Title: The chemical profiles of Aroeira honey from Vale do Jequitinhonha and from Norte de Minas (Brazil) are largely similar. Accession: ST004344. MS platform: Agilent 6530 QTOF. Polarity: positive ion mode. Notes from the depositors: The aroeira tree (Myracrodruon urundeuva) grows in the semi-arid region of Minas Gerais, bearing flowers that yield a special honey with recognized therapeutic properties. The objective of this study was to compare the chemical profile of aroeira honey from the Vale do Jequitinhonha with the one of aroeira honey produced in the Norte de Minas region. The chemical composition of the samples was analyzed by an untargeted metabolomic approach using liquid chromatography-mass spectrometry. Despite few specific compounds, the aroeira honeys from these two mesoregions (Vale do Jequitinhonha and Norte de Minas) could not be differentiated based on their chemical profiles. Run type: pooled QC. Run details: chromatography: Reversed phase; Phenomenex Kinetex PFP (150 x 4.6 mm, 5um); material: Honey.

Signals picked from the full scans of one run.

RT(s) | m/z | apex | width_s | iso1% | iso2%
459 | 144.103 | 1.2e3 | 5 | - | -
459 | 227.125 | 1.1e3 | 7 | - | -
460 | 291.135 | 2.8e3 | 5 | - | -
460 | 123.117 | 1.7e3 | 5 | - | -
460 | 122.968 | 1.6e3 | 3 | - | -
460 | 311.135 | 1.4e3 | 13 | - | -
460 | 393.298 | 1.2e3 | 15 | - | -
460 | 134.098 | 1.1e3 | 5 | - | -
461 | 382.147 | 2.0e3 | 19 | - | -
461 | 140.954 | 1.5e3 | 7 | - | -
461 | 114.066 | 1.5e3 | 12 | - | -
461 | 129.102 | 1.4e3 | 23 | - | -
461 | 351.078 | 1.3e3 | 9 | - | -
461 | 154.975 | 1.3e3 | 35 | - | -
461 | 323.074 | 1.2e3 | 5 | - | -
461 | 147.091 | 1.1e3 | 9 | - | -
461 | 234.908 | 1.1e3 | 10 | - | -
461 | 149.059 | 1.9e3 | 14 | - | -
462 | 196.097 | 2.1e3 | 9 | - | -
462 | 398.180 | 1.5e3 | 6 | - | -
462 | 138.964 | 1.5e3 | 18 | - | -
462 | 264.125 | 1.4e3 | 4 | - | -
462 | 320.113 | 1.3e3 | 6 | - | -
463 | 334.128 | 2.6e3 | 5 | - | -
463 | 402.115 | 1.5e3 | 10 | - | -
463 | 165.103 | 4.4e3 | 4 | 15 | -
463 | 223.067 | 1.1e3 | 5 | - | -
464 | 312.144 | 3.0e3 | 11 | - | -
464 | 389.178 | 2.4e3 | 4 | - | -
464 | 150.112 | 1.9e3 | 5 | - | -
464 | 281.137 | 1.6e3 | 6 | - | -
464 | 208.096 | 1.4e3 | 9 | - | -
464 | 367.100 | 4.8e3 | 11 | - | -
464 | 294.134 | 4.3e3 | 12 | - | -
465 | 275.104 | 1.7e3 | 3 | - | -
465 | 124.965 | 1.1e3 | 6 | - | -
465 | 427.162 | 1.1e3 | 4 | - | -
465 | 266.139 | 2.1e3 | 5 | - | -
465 | 233.137 | 1.2e3 | 10 | - | -
466 | 244.942 | 2.2e3 | 64 | - | -
466 | 277.098 | 1.7e3 | 9 | - | -
466 | 311.138 | 1.4e3 | 6 | - | -
466 | 185.111 | 1.1e3 | 8 | - | -
467 | 295.135 | 1.1e3 | 9 | - | -
467 | 309.099 | 3.0e3 | 7 | 28 | -
467 | 320.187 | 1.9e3 | 4 | - | -
467 | 116.070 | 1.5e3 | 9 | - | -
467 | 376.080 | 1.2e3 | 4 | - | -
468 | 290.159 | 3.8e3 | 9 | 16 | -
468 | 146.060 | 1.8e3 | 7 | - | -
469 | 367.150 | 1.8e3 | 4 | - | -
469 | 201.103 | 1.3e3 | 4 | - | -
469 | 247.108 | 3.6e3 | 4 | - | -
469 | 262.136 | 2.7e3 | 15 | - | -
469 | 308.170 | 2.1e3 | 8 | - | -
469 | 217.107 | 1.7e3 | 5 | - | -
469 | 234.112 | 1.1e3 | 5 | - | -
470 | 121.029 | 2.4e3 | 57 | - | -
470 | 142.949 | 1.1e3 | 17 | - | -
470 | 234.149 | 2.9e3 | 15 | - | -
470 | 923.013 | 2.8e3 | 125 | - | -
470 | 188.106 | 1.8e3 | 5 | - | -
471 | 445.796 | 2.7e3 | 61 | - | -
471 | 123.116 | 1.3e3 | 29 | - | -
471 | 105.034 | 1.3e3 | 18 | - | -
472 | 175.086 | 1.9e3 | 8 | - | -
472 | 128.143 | 1.3e3 | 9 | - | -
472 | 201.123 | 1.1e3 | 7 | - | -
472 | 122.055 | 1.4e3 | 8 | - | -
472 | 323.109 | 1.3e3 | 4 | - | -
473 | 204.101 | 1.6e3 | 6 | - | -
473 | 140.955 | 1.1e3 | 6 | - | -
473 | 143.033 | 1.1e3 | 9 | - | -
473 | 347.083 | 1.1e3 | 15 | - | -
473 | 157.077 | 4.5e3 | 5 | - | -
473 | 158.062 | 2.2e3 | 6 | - | -
473 | 133.927 | 2.0e3 | 43 | - | -
473 | 110.067 | 1.5e3 | 3 | - | -
473 | 309.123 | 1.4e3 | 8 | - | -
474 | 338.144 | 1.4e3 | 14 | - | -
474 | 170.996 | 1.2e3 | 8 | - | -
474 | 147.092 | 1.1e3 | 7 | - | -
474 | 312.146 | 1.0e3 | 3 | - | -
474 | 275.111 | 2.3e3 | 11 | - | -
474 | 231.120 | 2.2e3 | 11 | - | -
474 | 150.113 | 2.0e3 | 17 | - | -
474 | 116.932 | 1.5e3 | 8 | - | -
474 | 320.134 | 1.2e3 | 6 | - | -
475 | 146.061 | 2.2e3 | 5 | - | -
475 | 186.147 | 1.8e3 | 3 | - | -
475 | 233.136 | 1.1e3 | 21 | - | -
475 | 363.116 | 1.3e3 | 30 | - | -
475 | 279.160 | 1.3e3 | 26 | - | -
475 | 124.964 | 1.1e3 | 13 | - | -
476 | 244.943 | 1.9e3 | 14 | - | -
476 | 225.110 | 1.5e3 | 12 | - | -
477 | 240.943 | 2.6e3 | 19 | - | -
477 | 343.134 | 1.1e3 | 5 | - | -
477 | 319.129 | 4.5e3 | 16 | - | -
477 | 289.119 | 3.5e3 | 4 | - | -
477 | 479.164 | 2.0e3 | 3 | - | -
478 | 234.147 | 1.9e3 | 6 | - | -
478 | 140.957 | 1.6e3 | 16 | - | -
478 | 123.046 | 1.1e3 | 6 | - | -
478 | 387.162 | 2.8e3 | 6 | - | -
478 | 371.167 | 2.8e3 | 5 | - | -
478 | 117.060 | 2.2e3 | 5 | - | -
478 | 280.048 | 1.2e3 | 4 | - | -
479 | 501.159 | 3.6e3 | 4 | 23 | -
479 | 349.139 | 3.3e3 | 8 | - | -
479 | 120.057 | 3.3e3 | 4 | - | -
479 | 149.059 | 3.0e3 | 12 | - | -
479 | 359.124 | 2.7e3 | 4 | - | -
479 | 371.169 | 2.6e3 | 6 | - | -
479 | 234.046 | 2.6e3 | 5 | - | -
479 | 149.083 | 2.0e3 | 4 | - | -
479 | 152.077 | 1.8e3 | 3 | - | -
479 | 332.020 | 1.8e3 | 4 | - | -
479 | 365.106 | 1.8e3 | 10 | - | -
479 | 316.174 | 1.7e3 | 4 | - | -
479 | 138.093 | 1.5e3 | 5 | - | -
479 | 114.066 | 1.4e3 | 18 | - | -
479 | 391.284 | 1.3e3 | 14 | - | -
479 | 104.055 | 1.2e3 | 4 | - | -
479 | 389.174 | 1.2e3 | 5 | - | -
479 | 429.132 | 1.1e3 | 3 | - | -
479 | 107.049 | 3.9e3 | 4 | - | -
479 | 367.150 | 3.8e3 | 8 | - | -
479 | 108.057 | 3.8e3 | 4 | - | -
479 | 234.043 | 3.1e3 | 5 | - | -
479 | 236.128 | 1.7e3 | 3 | - | -
479 | 521.181 | 1.3e3 | 5 | - | -
480 | 240.061 | 4.3e3 | 4 | - | -
480 | 323.159 | 3.9e3 | 4 | - | -
480 | 218.079 | 2.4e3 | 5 | - | -
480 | 231.121 | 2.1e3 | 13 | - | -
480 | 144.083 | 1.8e3 | 6 | - | -
480 | 185.109 | 1.4e3 | 5 | - | -
480 | 485.127 | 1.4e3 | 5 | - | -
480 | 391.209 | 1.2e3 | 4 | - | -
480 | 180.106 | 1.2e3 | 4 | - | -
480 | 296.150 | 1.8e3 | 9 | 32 | -
480 | 289.091 | 1.4e3 | 25 | - | -
480 | 349.096 | 1.1e3 | 8 | - | -
481 | 254.093 | 4.8e3 | 4 | - | -
481 | 305.153 | 2.0e3 | 5 | - | -
481 | 144.080 | 1.9e3 | 4 | - | -
481 | 186.150 | 1.7e3 | 27 | - | -
481 | 160.113 | 1.2e3 | 11 | - | -
482 | 378.119 | 2.1e3 | 4 | 36 | -
482 | 165.054 | 1.3e3 | 5 | - | -
482 | 279.157 | 1.1e3 | 15 | - | -
482 | 330.189 | 1.1e3 | 7 | - | -
482 | 228.102 | 1.6e3 | 4 | - | -
482 | 141.959 | 1.2e3 | 12 | - | -
482 | 144.102 | 1.2e3 | 15 | - | -
483 | 302.199 | 1.4e3 | 4 | - | -
483 | 154.977 | 1.1e3 | 3 | - | -
483 | 244.942 | 2.0e3 | 78 | - | -
483 | 314.160 | 1.9e3 | 9 | - | -
483 | 126.948 | 1.1e3 | 5 | - | -
483 | 387.117 | 1.1e3 | 7 | - | -
484 | 309.098 | 3.4e3 | 8 | - | -
484 | 127.039 | 2.2e3 | 6 | - | -
484 | 306.096 | 1.1e3 | 5 | - | -
484 | 277.169 | 1.1e3 | 3 | - | -
484 | 258.077 | 2.2e3 | 3 | - | -
484 | 152.981 | 1.6e3 | 11 | - | -
484 | 441.802 | 1.6e3 | 28 | - | -
484 | 469.131 | 1.4e3 | 4 | - | -
484 | 194.119 | 1.1e3 | 24 | - | -
485 | 529.202 | 4.0e3 | 11 | 32 | -
485 | 303.144 | 1.4e3 | 19 | - | -
485 | 105.034 | 1.4e3 | 13 | - | -
485 | 295.126 | 1.4e3 | 4 | - | -
485 | 114.092 | 3.6e3 | 24 | - | -
485 | 351.078 | 1.7e3 | 7 | - | -
485 | 238.109 | 1.4e3 | 5 | - | -
486 | 149.056 | 1.8e3 | 6 | - | -
486 | 193.930 | 1.1e3 | 8 | - | -
487 | 132.081 | 4.0e3 | 4 | - | -
487 | 178.086 | 2.7e3 | 4 | - | -
487 | 227.124 | 2.3e3 | 6 | - | -
487 | 309.120 | 1.3e3 | 3 | - | -
488 | 445.797 | 2.8e3 | 60 | 41 | -
488 | 393.298 | 1.5e3 | 14 | - | -
488 | 223.060 | 1.4e3 | 7 | - | -
488 | 350.131 | 1.2e3 | 6 | - | -
488 | 132.045 | 3.3e3 | 5 | - | -
488 | 113.964 | 1.8e3 | 39 | - | -
488 | 141.958 | 1.3e3 | 18 | - | -
488 | 104.050 | 1.1e3 | 6 | - | -
488 | 313.122 | 1.0e3 | 19 | - | -
489 | 245.100 | 4.8e3 | 15 | 21 | -
489 | 242.092 | 2.6e3 | 4 | - | -
489 | 315.154 | 1.7e3 | 6 | - | -
489 | 161.064 | 1.5e3 | 3 | - | -
489 | 234.146 | 1.3e3 | 5 | - | -
490 | 257.093 | 3.6e3 | 5 | 25 | -
490 | 102.945 | 1.3e3 | 33 | - | -
490 | 135.081 | 4.2e3 | 5 | - | -
490 | 320.186 | 2.8e3 | 4 | 24 | -
490 | 431.183 | 1.9e3 | 4 | - | -
490 | 150.128 | 1.7e3 | 5 | - | -
490 | 351.083 | 1.4e3 | 7 | - | -
490 | 204.065 | 1.4e3 | 3 | - | -
491 | 201.103 | 4.8e3 | 3 | 22 | -
491 | 266.139 | 2.9e3 | 4 | - | -
491 | 356.134 | 1.7e3 | 3 | - | -
491 | 154.976 | 1.2e3 | 5 | - | -
491 | 327.134 | 3.6e3 | 4 | - | -
491 | 144.101 | 1.2e3 | 6 | - | -
491 | 165.057 | 1.1e3 | 5 | - | -
492 | 565.272 | 1.5e3 | 3 | - | -
492 | 128.143 | 1.2e3 | 25 | - | -
493 | 351.079 | 1.7e3 | 8 | - | -
493 | 265.024 | 1.2e3 | 19 | - | -
493 | 166.960 | 1.2e3 | 13 | - | -
493 | 323.113 | 1.1e3 | 8 | - | -
493 | 111.045 | 1.1e3 | 15 | - | -
494 | 371.169 | 4.9e3 | 5 | 21 | -
494 | 109.064 | 1.2e3 | 7 | - | -
494 | 136.075 | 1.1e3 | 19 | - | -
494 | 112.999 | 1.0e3 | 12 | - | -
494 | 451.170 | 2.7e3 | 4 | 37 | -
494 | 167.108 | 1.7e3 | 4 | - | -
494 | 279.136 | 1.3e3 | 4 | - | -
495 | 225.111 | 3.5e3 | 8 | - | -
495 | 148.076 | 2.2e3 | 5 | - | -
495 | 465.187 | 1.5e3 | 5 | - | -
495 | 203.077 | 1.1e3 | 5 | - | -
495 | 297.240 | 2.1e3 | 53 | - | -
495 | 347.123 | 1.5e3 | 4 | - | -
495 | 110.073 | 1.4e3 | 4 | - | -
495 | 367.095 | 1.2e3 | 6 | - | -
495 | 175.919 | 1.2e3 | 8 | - | -
496 | 382.147 | 2.1e3 | 25 | - | -
496 | 217.102 | 1.5e3 | 7 | - | -
496 | 129.104 | 1.5e3 | 6 | - | -
496 | 121.101 | 1.0e3 | 10 | - | -
496 | 153.055 | 1.7e3 | 4 | - | -
496 | 156.081 | 1.4e3 | 6 | - | -
496 | 411.112 | 1.1e3 | 3 | - | -
497 | 331.130 | 3.6e3 | 8 | - | -
497 | 276.124 | 2.4e3 | 8 | - | -
497 | 165.066 | 2.3e3 | 2 | - | -
497 | 110.071 | 1.8e3 | 25 | - | -
497 | 118.064 | 1.3e3 | 6 | - | -
497 | 332.116 | 1.9e3 | 8 | - | -
497 | 218.067 | 1.8e3 | 8 | - | -
497 | 378.118 | 1.2e3 | 5 | - | -
497 | 162.056 | 1.1e3 | 4 | - | -
498 | 303.136 | 2.8e3 | 5 | 23 | -
498 | 378.122 | 1.7e3 | 4 | - | -
498 | 230.100 | 1.6e3 | 4 | - | -
498 | 122.055 | 1.5e3 | 5 | - | -
498 | 211.088 | 1.4e3 | 5 | - | -
498 | 322.149 | 1.2e3 | 4 | - | -
498 | 124.964 | 1.1e3 | 17 | - | -
498 | 140.956 | 1.1e3 | 11 | - | -
498 | 146.060 | 3.5e3 | 6 | - | -
498 | 321.145 | 2.5e3 | 11 | - | -
498 | 290.114 | 2.0e3 | 5 | - | -
498 | 134.893 | 1.7e3 | 57 | - | -
498 | 201.122 | 1.5e3 | 10 | - | -
498 | 317.186 | 1.3e3 | 4 | - | -
498 | 363.117 | 1.2e3 | 5 | - | -
498 | 193.930 | 1.2e3 | 41 | - | -
498 | 258.112 | 1.1e3 | 6 | - | -
498 | 279.159 | 1.0e3 | 4 | - | -
499 | 135.044 | 2.3e3 | 4 | - | -
499 | 347.124 | 1.6e3 | 5 | - | -
499 | 207.115 | 1.1e3 | 7 | - | -
499 | 119.073 | 1.4e3 | 4 | - | -
499 | 218.116 | 1.3e3 | 6 | - | -
499 | 156.078 | 1.2e3 | 8 | - | -
499 | 126.968 | 1.1e3 | 18 | - | -
499 | 288.121 | 1.1e3 | 5 | - | -
500 | 329.112 | 1.9e3 | 5 | - | -
500 | 410.137 | 1.9e3 | 4 | - | -
500 | 145.084 | 1.4e3 | 9 | - | -
500 | 365.104 | 1.4e3 | 19 | - | -
500 | 174.076 | 1.1e3 | 8 | - | -
501 | 161.060 | 1.4e3 | 17 | - | -
501 | 303.140 | 1.3e3 | 8 | - | -
501 | 127.073 | 1.1e3 | 25 | - | -
501 | 133.064 | 1.3e3 | 6 | - | -
502 | 360.107 | 2.0e3 | 14 | - | -
502 | 306.153 | 2.2e3 | 7 | - | -
502 | 122.968 | 1.7e3 | 13 | - | -
502 | 334.109 | 1.4e3 | 20 | - | -
502 | 259.079 | 1.4e3 | 3 | - | -
503 | 274.108 | 2.0e3 | 3 | - | -
503 | 311.139 | 1.4e3 | 59 | - | -
503 | 405.165 | 1.4e3 | 4 | - | -
503 | 185.108 | 1.1e3 | 16 | - | -
503 | 267.120 | 2.1e3 | 5 | - | -
503 | 166.958 | 1.4e3 | 11 | - | -
503 | 109.073 | 1.2e3 | 7 | - | -
504 | 304.130 | 2.7e3 | 4 | - | -
504 | 463.172 | 2.1e3 | 6 | - | -
504 | 127.039 | 1.2e3 | 14 | - | -
504 | 338.342 | 1.1e3 | 17 | - | -
504 | 351.094 | 1.1e3 | 6 | - | -
504 | 217.106 | 2.0e3 | 35 | - | -
504 | 144.101 | 1.1e3 | 10 | - | -
505 | 393.297 | 1.2e3 | 19 | - | -
505 | 120.954 | 1.7e3 | 16 | - | -
505 | 100.957 | 1.7e3 | 12 | - | -
505 | 202.163 | 1.5e3 | 5 | - | -
505 | 377.130 | 1.1e3 | 6 | - | -
506 | 309.124 | 1.6e3 | 17 | - | -
506 | 138.964 | 1.3e3 | 18 | - | -
506 | 355.188 | 2.9e3 | 4 | - | -
506 | 321.129 | 2.6e3 | 5 | - | -
506 | 449.195 | 1.4e3 | 6 | - | -
506 | 279.160 | 1.2e3 | 10 | - | -
507 | 283.175 | 2.2e3 | 6 | 20 | -
507 | 400.149 | 1.9e3 | 5 | - | -
507 | 361.148 | 1.2e3 | 4 | - | -
507 | 289.095 | 1.6e3 | 5 | - | -
508 | 112.956 | 1.9e3 | 56 | - | -
508 | 509.178 | 1.5e3 | 5 | - | -
508 | 122.058 | 1.1e3 | 16 | - | -
508 | 499.143 | 2.8e3 | 4 | 27 | -
508 | 304.119 | 1.8e3 | 3 | - | -
508 | 332.112 | 1.4e3 | 3 | - | -
509 | 310.128 | 1.5e3 | 15 | - | -
509 | 137.059 | 2.1e3 | 5 | - | -
509 | 225.111 | 1.5e3 | 9 | - | -
509 | 217.103 | 1.5e3 | 6 | - | -
509 | 507.264 | 1.2e3 | 6 | - | -
509 | 362.164 | 1.1e3 | 4 | - | -
510 | 116.071 | 1.9e3 | 4 | - | -
510 | 347.085 | 1.6e3 | 28 | - | -
510 | 140.955 | 1.2e3 | 10 | - | -
510 | 329.172 | 1.6e3 | 22 | - | -
511 | 229.098 | 3.0e3 | 3 | - | -
511 | 234.149 | 2.1e3 | 52 | - | -
511 | 315.156 | 1.9e3 | 21 | - | -
511 | 307.177 | 2.3e3 | 3 | - | -
511 | 297.241 | 2.1e3 | 13 | - | -
511 | 439.154 | 1.4e3 | 4 | - | -
512 | 287.111 | 2.2e3 | 4 | - | -
512 | 150.113 | 1.7e3 | 26 | - | -
512 | 337.140 | 1.0e3 | 6 | - | -
512 | 324.147 | 2.5e3 | 5 | 36 | -
512 | 210.111 | 1.7e3 | 5 | - | -
512 | 214.086 | 1.1e3 | 5 | - | -
512 | 241.095 | 1.1e3 | 4 | - | -
513 | 325.119 | 3.4e3 | 4 | - | -
513 | 309.120 | 1.5e3 | 6 | - | -
513 | 360.110 | 1.3e3 | 5 | - | -
513 | 171.056 | 1.2e3 | 3 | - | -
513 | 169.077 | 2.3e3 | 4 | - | -
513 | 210.113 | 2.0e3 | 4 | - | -
513 | 161.060 | 1.6e3 | 3 | - | -
513 | 342.155 | 1.5e3 | 7 | - | -
513 | 332.132 | 1.3e3 | 4 | - | -
514 | 135.080 | 1.5e3 | 4 | - | -
514 | 128.049 | 1.2e3 | 7 | - | -
514 | 332.137 | 1.2e3 | 5 | - | -
515 | 333.145 | 2.2e3 | 5 | - | -
515 | 479.165 | 1.6e3 | 4 | 35 | -
515 | 347.125 | 2.2e3 | 4 | - | -
516 | 551.231 | 1.7e3 | 3 | - | -
516 | 161.107 | 3.3e3 | 4 | - | -
516 | 447.138 | 1.7e3 | 3 | - | -
517 | 227.080 | 4.7e3 | 4 | - | -
517 | 375.156 | 2.7e3 | 4 | 32 | -
517 | 341.022 | 2.0e3 | 4 | - | -
517 | 127.054 | 1.8e3 | 4 | - | -
517 | 103.054 | 1.7e3 | 8 | - | -
517 | 311.107 | 1.6e3 | 5 | - | -
517 | 116.058 | 1.6e3 | 3 | - | -
517 | 449.192 | 1.4e3 | 9 | - | -
517 | 387.151 | 1.3e3 | 5 | - | -
517 | 294.993 | 1.2e3 | 4 | - | -
517 | 545.111 | 1.1e3 | 3 | - | -
517 | 121.087 | 1.1e3 | 12 | - | -
517 | 359.124 | 1.0e3 | 5 | - | -
517 | 249.061 | 4.4e3 | 5 | 17 | -
517 | 289.120 | 4.2e3 | 4 | 21 | -
517 | 425.140 | 2.2e3 | 4 | - | -
517 | 533.219 | 1.5e3 | 5 | - | -
517 | 387.156 | 1.2e3 | 13 | - | -
517 | 111.045 | 1.1e3 | 21 | - | -
518 | 465.186 | 4.0e3 | 4 | 31 | -
518 | 429.168 | 2.2e3 | 5 | - | -
518 | 365.105 | 1.1e3 | 7 | - | -
518 | 301.005 | 1.1e3 | 5 | - | -
518 | 275.049 | 2.1e3 | 11 | - | -
518 | 334.111 | 1.9e3 | 4 | - | -
518 | 244.098 | 1.5e3 | 4 | - | -
518 | 170.997 | 1.2e3 | 6 | - | -
519 | 136.112 | 1.2e3 | 8 | - | -
519 | 313.123 | 1.1e3 | 36 | - | -
519 | 102.128 | 2.0e3 | 12 | - | -
519 | 154.976 | 1.5e3 | 12 | - | -
519 | 175.921 | 1.1e3 | 10 | - | -
